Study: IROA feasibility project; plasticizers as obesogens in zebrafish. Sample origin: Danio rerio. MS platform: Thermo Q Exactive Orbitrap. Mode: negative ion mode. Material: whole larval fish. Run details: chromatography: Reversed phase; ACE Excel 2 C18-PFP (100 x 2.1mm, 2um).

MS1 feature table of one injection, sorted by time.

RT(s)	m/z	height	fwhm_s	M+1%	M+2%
51	661.142	7.4e4	3	22	-
51	639.165	5.6e4	4	-	-
51	679.124	3.3e4	2	-	-
51	178.977	2.9e4	3	-	-
51	293.990	2.8e4	2	-	-
51	677.105	2.5e4	3	-	-
52	377.086	4.3e4	2	-	-
52	686.179	4.3e4	1	38	-
52	323.074	4.0e4	2	-	-
52	633.122	3.6e4	3	-	-
52	455.102	3.4e4	2	-	-
52	112.004	2.8e4	14	-	-
52	243.054	8.0e4	2	-	-
52	269.054	2.9e4	2	-	-
52	705.137	5.7e4	4	-	-
52	554.615	3.0e4	2	51	-
52	145.061	9.8e4	2	-	-
52	197.048	4.5e4	3	-	-
53	283.022	5.7e4	2	-	-
53	702.216	3.8e4	2	-	-
53	233.077	1.2e5	4	-	-
53	138.031	2.8e4	4	-	-
53	343.995	2.7e4	2	-	-
53	146.009	2.5e4	3	-	-
53	133.992	9.3e4	3	-	-
53	472.178	6.8e4	2	24	-
53	267.072	4.0e4	5	-	-
53	637.245	3.6e4	2	-	-
53	295.030	3.2e4	2	-	-
53	120.002	2.7e4	2	-	-
53	230.067	3.7e4	2	-	-
53	310.053	5.4e4	2	-	-
53	261.073	5.2e4	2	-	-
53	204.023	3.5e4	3	-	-
53	352.087	3.2e4	2	-	-
54	166.038	1.3e5	2	-	-
54	152.044	1.0e5	3	-	-
54	345.084	8.0e4	2	-	-
54	131.059	6.8e4	2	-	-
54	286.131	6.2e4	2	-	-
54	73.029	5.8e4	2	-	-
54	174.052	4.8e4	2	-	-
54	168.036	4.1e4	2	-	-
54	190.017	4.0e4	3	-	-
54	177.040	3.2e4	3	-	-
54	264.047	2.8e4	2	-	-
54	237.995	2.6e4	3	-	-
54	274.104	1.7e5	2	11	-
54	319.012	9.2e4	2	-	-
54	112.051	7.7e4	3	-	-
54	351.102	4.2e4	2	-	-
54	245.057	4.1e4	2	-	-
54	264.151	3.6e4	2	-	-
54	228.039	3.4e4	2	-	-
54	306.076	3.2e4	2	-	-
54	430.148	2.9e4	2	-	-
54	250.021	2.5e4	2	-	-
54	333.007	6.4e4	3	-	-
54	220.057	6.3e4	2	-	-
54	243.012	5.2e4	3	-	-
54	159.077	4.4e4	5	-	-
54	425.081	3.4e4	2	-	-
54	318.014	2.6e4	2	-	-
54	89.075	1.5e5	1	-	-
54	88.965	1.5e5	4	-	-
54	188.021	1.2e5	3	-	-
54	117.019	1.1e5	3	-	-
54	304.009	8.2e4	3	-	-
54	201.068	6.5e4	3	-	-
54	347.999	4.6e4	3	-	-
54	156.028	3.6e4	3	-	-
54	389.071	3.3e4	3	-	-
54	262.093	2.8e4	2	-	-
54	260.089	4.6e4	3	-	-
54	148.954	4.0e4	4	-	-
55	88.899	1.4e5	2	-	-
55	203.067	1.0e5	3	-	-
55	205.035	9.0e4	5	-	-
55	88.902	5.4e4	2	-	-
55	249.025	3.5e4	3	-	-
55	229.986	3.3e4	3	-	-
55	189.088	3.0e4	2	-	-
55	266.037	4.4e4	4	-	-
55	328.007	4.1e4	4	-	-
55	208.946	3.1e4	4	-	-
55	194.056	7.7e4	6	-	-
55	277.042	3.4e4	2	-	-
55	128.035	2.9e4	2	-	-
56	118.015	9.2e4	65	-	-
56	162.040	7.0e4	3	-	-
56	100.988	6.4e4	11	-	-
56	711.223	6.3e4	5	34	-
56	152.978	4.4e4	9	-	-
56	134.990	3.6e4	7	-	-
56	159.041	4.5e4	3	-	-
56	208.917	2.8e4	3	-	-
56	232.974	1.5e5	15	-	-
57	129.019	1.0e5	2	-	-
57	198.008	3.1e4	2	-	-
57	219.014	8.2e4	2	-	-
